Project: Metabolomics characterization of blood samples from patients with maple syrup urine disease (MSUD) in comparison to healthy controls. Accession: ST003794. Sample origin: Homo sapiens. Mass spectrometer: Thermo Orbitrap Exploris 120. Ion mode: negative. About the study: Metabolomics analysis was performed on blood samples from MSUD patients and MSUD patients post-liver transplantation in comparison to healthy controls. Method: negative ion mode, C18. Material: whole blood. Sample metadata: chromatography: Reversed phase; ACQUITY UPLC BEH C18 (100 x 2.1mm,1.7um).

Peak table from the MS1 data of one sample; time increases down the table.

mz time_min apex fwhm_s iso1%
240.0430 5.61 2.9e6 3 13
112.9846 5.62 3.2e6 3 -
224.9060 5.62 1.0e6 67 -
225.9069 5.62 2.9e5 45 -
168.8355 5.63 5.2e5 36 -
149.9524 5.63 4.4e5 63 -
247.8672 5.63 8.9e5 35 -
189.1126 5.63 8.7e5 3 -
472.8300 5.63 3.2e5 8 -
112.9846 5.65 3.5e6 13 -
358.8497 5.65 5.1e5 13 -
244.9637 5.65 2.9e5 11 -
149.9496 5.66 3.0e6 99 -
310.8598 5.66 4.0e5 23 -
356.8525 5.66 3.8e5 20 -
330.9173 5.66 3.4e5 24 -
460.1752 5.66 3.1e5 3 -
120.9538 5.67 2.5e6 16 -
302.8280 5.67 5.1e5 22 -
122.9510 5.67 1.1e6 100 -
167.8362 5.67 3.9e5 4 -
403.9289 5.67 3.4e5 15 -
141.9178 5.68 2.4e6 68 -
245.8701 5.68 1.9e6 51 -
245.1392 5.68 1.2e6 5 15
166.9398 5.68 1.1e6 43 -
234.9348 5.68 6.4e5 64 -
193.0500 5.68 3.1e5 2 -
376.9100 5.69 8.3e5 53 -
300.8308 5.69 3.9e5 19 -
168.9370 5.69 3.6e5 28 -
322.8856 5.69 3.4e5 22 -
314.8540 5.69 3.0e5 17 -
227.9038 5.69 2.9e5 31 -
136.8907 5.70 1.5e6 50 -
366.8812 5.70 9.5e5 40 -
274.9562 5.70 9.4e5 107 -
251.9252 5.70 7.4e5 29 -
386.9389 5.70 5.4e5 12 -
236.9319 5.70 4.4e5 72 -
137.9441 5.70 1.0e6 26 -
245.0434 5.70 8.0e5 2 -
133.8861 5.70 5.6e5 31 -
228.9000 5.70 4.4e5 36 -
370.8758 5.70 3.8e5 25 -
261.1373 5.70 3.4e5 7 -
360.8471 5.70 3.1e5 13 -
119.9460 5.71 2.3e6 3 -
132.8669 5.71 1.9e6 43 -
368.8782 5.71 9.2e5 35 -
139.9413 5.71 5.2e5 9 -
369.8794 5.71 4.2e5 16 -
348.8209 5.71 2.9e5 24 -
289.9490 5.72 3.0e6 57 26
175.9680 5.72 2.6e6 75 -
104.9588 5.72 7.9e5 50 -
375.2248 5.72 7.1e5 8 -
167.9363 5.72 3.4e6 50 -
151.9466 5.72 1.1e6 88 -
266.9246 5.72 8.5e5 22 -
121.9546 5.72 4.0e5 30 -
140.8872 5.72 3.0e5 15 -
135.8938 5.73 5.8e5 12 -
143.9149 5.73 4.5e5 35 -
487.3050 5.73 2.0e6 7 27
750.8889 5.73 4.5e5 2 -
367.8822 5.73 4.0e5 32 -
148.9816 5.73 3.2e5 24 -
387.9402 5.73 3.0e5 7 -
272.9589 5.73 3.5e6 119 29
374.2212 5.73 3.1e6 8 -
376.2180 5.73 1.2e6 6 20
152.9435 5.73 1.2e6 88 -
378.9070 5.73 6.9e5 43 -
401.2400 5.73 6.6e5 6 -
114.9877 5.73 5.9e5 23 -
312.8569 5.73 4.6e5 28 -
177.9656 5.73 4.3e5 14 -
134.8641 5.74 1.3e6 42 -
406.1980 5.74 5.0e5 2 -
377.9111 5.74 4.0e5 25 -
320.8884 5.74 3.9e5 26 -
91.0073 5.75 2.9e5 2 -
315.1747 5.75 2.4e6 2 20
130.0864 5.75 1.7e6 25 -
699.8053 5.75 1.0e6 2 51
514.3235 5.75 5.8e5 6 -
173.0298 5.75 3.1e5 23 -
710.7905 5.75 3.1e5 2 -
880.8771 5.76 2.0e6 2 86
138.8905 5.77 4.2e5 34 -
243.1235 5.77 3.5e5 11 -
590.2621 5.77 3.7e5 3 -
891.8630 5.77 3.2e5 3 122
610.2533 5.78 1.9e6 3 70
621.2428 5.78 6.7e5 2 61
190.9278 5.78 4.6e5 21 -
176.9688 5.78 3.9e5 13 -
640.2244 5.78 3.8e5 4 -
145.0861 5.78 2.8e6 2 -
